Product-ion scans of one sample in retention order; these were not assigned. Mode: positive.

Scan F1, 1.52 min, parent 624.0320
strong (>30%): 622.029
medium (5-30%): 477.988 540.005
weak (<5%): 289.943 331.951 351.961 393.968 413.976 415.971 455.988 457.985 475.992 541.007 558.013 624.031

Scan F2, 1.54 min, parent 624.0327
strong (>30%): 622.028
medium (5-30%): 540.005
weak (<5%): 329.958 331.954 351.957 393.970 413.974 415.971 455.987 475.992 477.987 541.005 558.016 624.029

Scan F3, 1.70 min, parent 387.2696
strong (>30%): 110.070 130.051 132.106 148.114 159.094 171.109 171.150 173.128 179.074 183.110 196.136 210.122 216.132 262.036 274.144 300.100 319.126
medium (5-30%): 111.074 115.082 120.076 129.104 130.083 147.111 162.057 179.104 181.062 217.086 225.090 238.128 249.117 254.161 257.080 267.110 276.161 291.097 387.266

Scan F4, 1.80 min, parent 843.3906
strong (>30%): 400.157 528.220 581.209 598.215 615.245 843.387
medium (5-30%): 172.069 229.157 230.154 243.108 286.117 298.184 330.136 356.142 401.149 409.210 417.186 427.221 484.189 494.163 501.191 509.214 511.190 512.179 547.145 563.176 564.163 599.240 616.248 670.058 701.277 774.332 797.104 809.364 825.409 826.367

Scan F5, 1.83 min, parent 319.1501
strong (>30%): 110.069 231.076 277.129
medium (5-30%): 112.086 120.045 130.087 136.074 137.079 140.079 146.055 151.059 152.997 159.092 162.059 167.087 176.068 182.055 187.089 188.072 190.061 195.112 196.094 217.070 230.093 233.133 235.084 253.130 257.102 259.117 278.136 284.110 285.118 286.043 302.125 307.169 319.154

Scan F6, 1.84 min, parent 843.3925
strong (>30%): 229.153 528.212 598.224 615.239 843.397
medium (5-30%): 165.074 172.070 224.061 243.112 268.097 286.110 314.097 330.135 366.114 383.130 388.135 400.155 401.154 417.173 444.233 466.164 467.143 477.133 493.174 511.193 529.224 552.214 570.230 581.188 582.202 587.253 597.237 599.221 616.244 826.359 827.363

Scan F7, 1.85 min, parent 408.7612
strong (>30%): 120.081 129.101 136.075 234.145 345.178
medium (5-30%): 114.100 130.081 137.079 147.109 148.116 159.089 162.053 168.149 170.057 199.181 205.097 208.060 215.133 217.077 223.111 224.175 227.172 235.146 238.122 243.136 244.164 245.999 258.142 265.167 267.014 269.173 341.240 359.240 363.187 364.186 380.736

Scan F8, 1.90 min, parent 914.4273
strong (>30%): 669.248 686.281 914.439
medium (5-30%): 197.163 229.092 229.155 357.154 437.150 455.153 458.742 471.190 472.073 517.088 528.249 531.150 549.181 565.216 577.260 581.219 582.230 583.255 584.209 599.260 600.267 607.206 618.163 619.203 641.269 651.249 653.235 668.270 671.284 687.295 739.856 764.566 897.416

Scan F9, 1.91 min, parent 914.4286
strong (>30%): 669.260 686.286 914.430
medium (5-30%): 206.067 229.153 243.110 245.099 357.151 396.154 409.153 434.012 444.255 454.166 471.194 488.227 498.198 498.726 547.160 553.235 565.207 582.210 599.256 600.249 607.210 624.223 624.255 646.701 651.250 652.234 653.232 657.210 670.272 687.579 863.621 896.421 897.387

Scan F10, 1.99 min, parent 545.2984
strong (>30%): 136.073 162.052 213.090 217.118 360.139
medium (5-30%): 101.069 102.052 125.113 131.084 141.088 155.075 157.131 164.895 175.116 180.111 181.066 185.092 187.112 188.097 198.082 199.071 226.146 249.104 260.103 263.080 322.143 330.121 337.085 397.221 400.185 424.221 430.123 441.669 446.754 458.687 512.280

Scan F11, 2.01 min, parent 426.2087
strong (>30%): 129.101 136.072 181.060 217.081 226.156 237.122 244.164
medium (5-30%): 115.082 116.069 120.078 130.085 136.038 147.112 154.049 155.078 158.095 162.089 172.063 173.090 175.118 185.057 195.077 199.074 203.086 213.115 227.131 229.153 235.120 241.076 245.075 251.058 265.117 278.099 278.186 328.113 343.234

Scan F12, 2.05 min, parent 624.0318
strong (>30%): 622.029
medium (5-30%): 540.004
weak (<5%): 289.941 331.950 351.960 393.970 413.977 415.972 455.986 475.993 477.988 541.007 558.016 624.034

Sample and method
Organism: Mus musculus
Acquired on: maXis
Preparation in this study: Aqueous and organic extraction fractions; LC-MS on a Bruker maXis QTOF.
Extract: aqueous
Dataset: Mouse dataset
Keywords: Mouse
Repository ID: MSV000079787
